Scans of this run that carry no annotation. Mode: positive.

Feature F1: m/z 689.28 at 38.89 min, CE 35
strong (>30%): 658.18 657.12
weak (<5%): 659.17 658.92 613.17 474.02 345.06

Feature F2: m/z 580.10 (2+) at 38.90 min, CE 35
strong (>30%): 732.53 598.82 440.30 439.90
medium (5-30%): 879.57 878.59 733.40 599.77 432.95 432.74

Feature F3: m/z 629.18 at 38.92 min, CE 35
strong (>30%): 611.05 586.07 585.14
medium (5-30%): 612.01 599.10 581.00 568.08 567.08 544.11 543.12

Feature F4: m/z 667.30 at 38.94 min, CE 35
strong (>30%): 636.17 635.15 510.04
medium (5-30%): 631.12 630.92 617.14 510.99 496.01 478.04 452.18

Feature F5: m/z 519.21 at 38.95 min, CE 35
strong (>30%): 501.02 343.00 325.00
medium (5-30%): 483.04 426.96 367.05 307.14 251.00 233.00
weak (<5%): 215.01

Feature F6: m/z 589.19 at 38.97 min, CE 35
strong (>30%): 558.97 323.03 311.08
medium (5-30%): 559.95 540.97 523.04 505.00 419.00 401.08 335.01

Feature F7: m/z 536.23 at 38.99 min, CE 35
strong (>30%): 518.73
medium (5-30%): 501.01 342.87 325.09
weak (<5%): 519.72 483.05

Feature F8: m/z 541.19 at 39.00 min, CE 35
strong (>30%): 365.04
medium (5-30%): 523.12 481.26 481.07 480.13 479.15 407.11 366.05 303.06 290.98

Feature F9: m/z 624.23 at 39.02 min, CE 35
strong (>30%): 588.83 558.93
medium (5-30%): 589.77 559.97 541.02 523.03 506.71 360.82 323.05 311.08

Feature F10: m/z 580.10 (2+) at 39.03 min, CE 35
strong (>30%): 878.51 732.56 598.85 440.40 439.86 432.95
medium (5-30%): 879.41 732.20 562.95 434.00

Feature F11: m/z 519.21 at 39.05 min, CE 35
strong (>30%): 501.05 342.99 325.10
medium (5-30%): 483.05 426.98 366.99 251.03 232.96
weak (<5%): 307.14 205.01

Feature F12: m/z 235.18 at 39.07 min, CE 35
strong (>30%): 85.96
medium (5-30%): 86.96

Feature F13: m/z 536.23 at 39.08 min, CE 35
strong (>30%): 518.74 501.00 342.93
medium (5-30%): 519.88 519.60 483.10 325.01
weak (<5%): 502.13 426.92 407.19

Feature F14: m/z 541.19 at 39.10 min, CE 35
strong (>30%): 479.16 365.09
medium (5-30%): 523.14 481.13 480.09 461.09 407.10 366.10 303.09 291.08

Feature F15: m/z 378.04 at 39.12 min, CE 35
strong (>30%): 309.86
medium (5-30%): 310.88 308.83
weak (<5%): 307.87

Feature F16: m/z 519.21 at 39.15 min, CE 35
strong (>30%): 501.06 342.92 325.05
medium (5-30%): 483.04 427.02 250.92 233.00
weak (<5%): 367.10 281.01 269.01

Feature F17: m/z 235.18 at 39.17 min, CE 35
strong (>30%): 85.95
weak (<5%): 86.96

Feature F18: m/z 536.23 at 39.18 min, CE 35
strong (>30%): 518.77 501.01 407.14 342.89
medium (5-30%): 519.63 502.23 483.14 408.14 390.19 325.09

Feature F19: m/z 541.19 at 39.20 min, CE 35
strong (>30%): 479.06 365.10
medium (5-30%): 523.08 491.42 481.00 480.10 407.16 366.11 303.02 290.99

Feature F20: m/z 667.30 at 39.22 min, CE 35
strong (>30%): 636.14 635.12
medium (5-30%): 617.10 510.02 452.15
weak (<5%): 591.11 511.04 495.89 478.06 453.17

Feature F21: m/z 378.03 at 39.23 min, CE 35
strong (>30%): 309.92
medium (5-30%): 310.92 309.00
weak (<5%): 307.92

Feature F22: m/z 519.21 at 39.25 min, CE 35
strong (>30%): 500.97 342.96 325.05
medium (5-30%): 483.04 482.71 427.08 426.91 268.94 250.95
weak (<5%): 502.77

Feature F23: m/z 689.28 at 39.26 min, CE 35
strong (>30%): 658.13 657.16
weak (<5%): 659.18

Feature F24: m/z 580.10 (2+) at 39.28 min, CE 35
strong (>30%): 878.60 732.63 598.87 440.34 439.87 432.90
medium (5-30%): 879.51 879.23 732.34 599.89

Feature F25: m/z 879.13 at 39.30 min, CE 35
strong (>30%): 598.82
medium (5-30%): 599.84 482.82 366.99
weak (<5%): 434.97

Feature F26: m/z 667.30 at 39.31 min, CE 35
strong (>30%): 636.15 635.13
medium (5-30%): 617.15 510.04 452.20
weak (<5%): 618.08 511.05 496.09 495.83 453.14

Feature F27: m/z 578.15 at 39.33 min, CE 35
strong (>30%): 432.88 430.90 297.84 286.98
medium (5-30%): 569.22 559.17 549.16 431.17 367.22 366.99

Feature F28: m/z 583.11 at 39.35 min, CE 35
strong (>30%): 303.00
medium (5-30%): 466.84 418.86
weak (<5%): 565.11 564.88 564.00 562.95 441.55 304.17 303.96

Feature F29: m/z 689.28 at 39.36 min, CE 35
strong (>30%): 658.15 657.15

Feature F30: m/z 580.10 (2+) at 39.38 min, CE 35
strong (>30%): 878.57 732.76 732.47 598.83 440.35 439.85 432.94
medium (5-30%): 879.68 599.90 433.94

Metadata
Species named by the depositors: Lotus japonicus
MS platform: LTQ-FT (Thermo Fisher Scientific)
Run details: tissue: leaf; ecotype: MG-20; organism: Lotus japonicus
Title: Metabolic profiling of flavonoids in Lotus japonicus
